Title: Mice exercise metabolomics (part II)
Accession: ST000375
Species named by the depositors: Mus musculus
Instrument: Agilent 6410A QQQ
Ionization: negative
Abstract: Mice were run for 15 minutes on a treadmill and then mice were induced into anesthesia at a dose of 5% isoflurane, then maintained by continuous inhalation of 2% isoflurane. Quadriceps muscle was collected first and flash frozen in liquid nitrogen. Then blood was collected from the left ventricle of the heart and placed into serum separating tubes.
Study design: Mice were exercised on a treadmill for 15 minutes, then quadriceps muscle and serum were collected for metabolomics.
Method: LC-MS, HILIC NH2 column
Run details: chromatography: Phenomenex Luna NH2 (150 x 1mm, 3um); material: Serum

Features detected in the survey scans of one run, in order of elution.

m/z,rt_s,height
856.969,665,1.9e3
347.180,665,1.7e3
560.982,666,6.6e3
806.990,666,3.6e3
495.011,667,4.4e3
724.991,667,4.3e3
957.980,667,3.9e3
762.968,667,3.5e3
821.003,667,3.4e3
792.940,667,2.2e3
720.952,667,2.1e3
734.927,667,1.8e3
912.953,667,1.7e3
447.252,667,1.7e3
257.062,668,2.3e3
668.972,668,2.2e3
802.954,668,2.2e3
345.164,668,1.8e3
816.923,668,1.8e3
128.006,668,1.7e3
652.933,669,2.0e3
716.943,669,1.7e3
449.260,669,1.6e3
598.964,670,4.0e3
518.976,670,4.0e3
504.995,670,2.9e3
576.000,670,2.4e3
577.010,670,2.1e3
463.260,670,1.7e3
682.973,671,3.3e3
411.994,671,2.5e3
604.324,671,2.0e3
317.163,671,1.8e3
211.068,671,1.7e3
447.244,672,1.8e3
256.240,672,1.7e3
715.032,673,4.2e3
493.995,673,2.2e3
982.020,673,1.8e3
419.218,673,1.7e3
797.040,673,1.7e3
736.933,673,1.6e3
820.992,674,3.6e3
957.969,674,3.4e3
806.980,674,2.7e3
844.953,674,2.3e3
764.964,674,2.3e3
546.966,674,2.1e3
478.979,675,6.5e3
143.024,675,3.1e3
340.994,675,2.5e3
331.003,676,6.6e3
642.980,676,4.7e3
552.037,676,2.2e3
522.994,676,2.1e3
428.024,676,1.9e3
619.026,677,3.5e3
248.990,677,2.8e3
271.094,677,2.6e3
129.057,677,2.2e3
716.924,677,2.2e3
710.939,677,2.1e3
188.942,677,1.8e3
217.035,677,1.7e3
387.201,677,1.7e3
666.943,678,3.3e3
778.974,678,2.8e3
792.940,678,2.2e3
352.950,678,2.1e3
734.909,678,2.0e3
720.938,678,2.0e3
495.007,679,3.9e3
440.998,679,2.0e3
449.254,679,1.8e3
493.261,679,1.7e3
193.057,680,4.8e3
600.973,680,4.2e3
591.021,680,2.6e3
169.016,680,2.2e3
638.941,680,2.2e3
421.212,680,1.9e3
706.933,680,1.9e3
774.946,680,1.7e3
451.239,680,1.7e3
584.941,681,2.6e3
391.206,681,2.3e3
792.928,681,1.9e3
619.016,682,2.9e3
956.969,682,2.4e3
177.041,683,2.1e3
598.954,684,3.9e3
440.996,684,2.0e3
652.923,684,1.7e3
405.214,684,1.7e3
507.286,684,1.6e3
271.090,685,2.5e3
340.991,685,2.5e3
628.951,686,2.0e3
604.316,687,3.6e3
615.308,687,3.1e3
464.964,687,1.8e3
436.968,688,3.5e3
626.305,688,1.9e3
333.160,688,1.7e3
518.970,690,3.9e3
516.954,690,3.8e3
504.983,690,2.2e3
270.946,692,2.5e3
198.971,693,2.0e3
257.072,693,1.9e3
720.924,693,1.7e3
167.033,696,2.4e3
556.941,696,1.9e3
116.972,697,2.2e3
191.058,699,5.8e3
377.094,700,2.1e3
459.098,700,1.7e3
362.972,701,1.7e3
199.072,702,2.9e3
295.091,702,1.9e3
258.989,702,1.7e3
348.072,702,1.6e3
248.985,703,3.3e3
112.988,703,2.8e3
285.108,703,2.1e3
431.102,703,1.9e3
473.112,703,1.8e3
447.236,703,1.6e3
295.096,704,1.9e3
179.058,705,6.5e3
628.950,705,1.8e3
333.071,705,1.7e3
345.153,705,1.7e3
378.243,706,5.9e3
309.107,706,3.1e3
391.112,706,2.5e3
460.247,706,2.2e3
171.029,707,1.9e3
285.102,707,1.9e3
349.098,707,1.8e3
391.196,707,1.7e3
362.976,710,1.9e3
165.042,711,4.9e3
267.097,711,2.2e3
314.971,712,6.2e3
354.965,712,3.6e3
333.066,712,1.9e3
87.011,713,2.8e3
185.091,713,2.7e3
280.974,713,2.2e3
224.168,714,2.7e3
502.938,714,2.4e3
680.949,714,1.8e3
540.902,714,1.6e3
135.034,715,1.7e3
232.968,716,5.5e3
99.009,716,2.9e3
376.230,716,2.6e3
474.942,716,2.3e3
329.990,716,1.9e3
460.930,716,1.7e3
392.940,719,3.5e3
352.948,720,6.4e3
258.987,720,2.2e3
420.936,721,3.1e3
167.080,721,2.7e3
224.170,721,2.0e3
291.054,721,1.6e3
547.775,722,6.0e3
1118.540,722,2.0e3
569.755,723,1.8e3
434.950,724,5.5e3
248.981,724,3.7e3
558.767,724,3.3e3
378.928,724,1.9e3
143.028,724,1.7e3
362.895,725,1.7e3
373.016,726,2.0e3
190.959,726,1.9e3
152.032,726,1.9e3
338.933,727,3.1e3
378.923,728,1.8e3
272.963,729,3.3e3
162.969,729,2.4e3
502.942,730,2.0e3
257.051,732,1.9e3
256.933,733,3.2e3
396.978,736,4.1e3
280.974,736,2.6e3
296.926,736,1.9e3
283.268,737,3.2e3
164.981,737,2.3e3
198.969,738,4.7e3
434.863,739,1.6e3
579.443,742,3.1e3
930.691,742,2.2e3
258.986,743,1.8e3
427.020,745,2.7e3
612.801,745,2.4e3
258.989,745,2.2e3
534.818,745,1.7e3
187.100,745,1.7e3
296.923,746,2.1e3
193.042,747,6.6e3
354.964,749,2.7e3
257.048,750,1.8e3
378.926,750,1.6e3
579.485,753,2.4e3
213.086,753,2.0e3
194.943,753,1.8e3
276.947,753,1.8e3
561.489,754,3.7e3
506.836,754,2.3e3
258.987,754,2.1e3
190.958,754,1.9e3
330.997,755,2.6e3
285.106,755,1.7e3
254.962,756,2.0e3
967.002,757,3.8e3
824.727,757,3.0e3
198.969,759,5.0e3
434.859,759,1.9e3
258.990,759,1.9e3
310.938,761,4.0e3
376.910,761,2.9e3
387.031,761,2.8e3
440.867,761,2.5e3
128.041,761,2.3e3
529.430,762,2.5e3
171.142,763,2.1e3
207.075,764,6.7e3
193.056,764,1.7e3
292.991,765,3.0e3
589.454,765,2.4e3
69.013,765,1.7e3
353.011,766,4.8e3
96.023,766,3.2e3
612.933,766,2.9e3
571.443,766,2.5e3
294.968,767,5.6e3
617.477,767,4.4e3
166.018,767,3.2e3
290.978,767,3.1e3
551.469,767,3.0e3
250.983,767,2.9e3
639.462,767,1.6e3
549.454,768,5.2e3
249.026,768,3.9e3
297.247,768,3.5e3
169.028,768,3.5e3
579.497,768,3.3e3
256.990,768,2.6e3
310.998,768,1.9e3
374.996,768,1.8e3
533.457,768,1.8e3
182.035,769,4.1e3
531.443,769,2.2e3
263.017,770,2.1e3
259.981,772,1.9e3
132.033,773,6.5e3
94.984,773,2.1e3
154.015,774,4.4e3
145.101,774,3.4e3
194.942,775,1.8e3
616.464,777,2.0e3
637.443,777,1.8e3
276.946,777,1.7e3
248.978,778,4.5e3
615.462,780,4.0e3
296.238,783,3.0e3
290.027,783,2.8e3
569.475,783,2.4e3
285.101,783,1.9e3
419.952,784,5.8e3
570.975,784,3.2e3
589.451,784,3.1e3
307.982,784,2.2e3
676.940,784,2.0e3
567.465,785,5.4e3
337.067,785,5.2e3
286.002,785,4.0e3
465.012,785,3.7e3
399.041,785,3.2e3
505.005,785,2.8e3
523.433,785,2.5e3
355.998,785,2.3e3
610.966,785,2.2e3
613.458,785,2.0e3
543.410,785,1.8e3
485.924,786,5.7e3
315.083,786,5.3e3
525.916,786,3.2e3
591.888,786,2.8e3
228.052,786,2.7e3
545.424,786,2.3e3
579.484,786,2.2e3
555.444,787,3.4e3
565.450,787,2.3e3
236.020,787,1.6e3
537.419,788,2.9e3
547.438,788,2.2e3
535.407,788,2.1e3
300.019,788,2.0e3
503.414,789,6.4e3
501.398,789,4.6e3
477.398,789,3.0e3
491.378,789,2.3e3
499.378,789,1.7e3
296.242,789,1.6e3
493.394,790,6.7e3
475.380,790,4.2e3
511.404,790,3.5e3
505.428,790,3.3e3
515.377,790,2.2e3
259.129,791,2.1e3
531.443,791,1.9e3
447.349,792,3.5e3
270.947,796,5.4e3
824.726,796,2.7e3
376.910,796,2.1e3
254.964,797,2.3e3
198.969,798,6.2e3
98.956,799,2.7e3
194.943,799,2.6e3
328.895,799,1.8e3
276.946,799,1.7e3
285.106,800,1.9e3
930.688,800,1.9e3
156.959,801,5.0e3
310.936,802,3.1e3
222.931,802,2.1e3
506.836,804,3.3e3
612.798,804,3.0e3
434.859,804,2.2e3
440.865,805,3.5e3
446.336,808,1.6e3
162.966,810,4.1e3
164.983,811,3.1e3
134.978,813,2.6e3
176.052,814,2.0e3
233.051,814,1.9e3
232.929,814,1.7e3
248.980,816,3.5e3
446.339,816,2.2e3
456.839,822,2.2e3
285.103,823,1.8e3
180.960,825,1.8e3
255.055,826,3.2e3
162.967,826,2.6e3
245.117,826,1.6e3
257.053,827,1.7e3
286.005,828,4.1e3
248.980,829,3.9e3
247.068,829,1.6e3
136.941,830,2.1e3
472.814,836,1.9e3
416.847,837,3.9e3
334.902,837,3.2e3
167.029,837,2.0e3
177.042,837,1.7e3
350.874,841,4.6e3
156.961,841,3.2e3
233.058,841,1.7e3
162.967,842,2.0e3
94.986,843,1.9e3
232.925,845,1.8e3
286.921,845,1.8e3
447.354,847,3.9e3
283.271,847,2.9e3
173.047,847,1.7e3
156.958,848,2.8e3
180.958,848,2.5e3
432.821,849,2.8e3
220.946,849,2.4e3
253.051,849,1.7e3
244.911,850,6.8e3
366.849,850,3.4e3
150.061,851,2.5e3
262.959,851,1.8e3
511.403,853,1.6e3
283.268,854,2.9e3
206.918,854,2.3e3
446.340,855,2.8e3
238.904,855,2.2e3
448.355,857,1.6e3
220.942,858,2.7e3
176.051,858,2.2e3
98.957,859,2.1e3
443.320,860,1.8e3
519.409,861,2.7e3
156.993,862,3.3e3
210.919,862,2.1e3
509.388,862,1.7e3
447.351,864,4.8e3
274.112,864,2.4e3
489.356,864,2.2e3
449.366,865,4.5e3
181.011,866,1.9e3
511.404,867,2.8e3
232.920,867,1.8e3
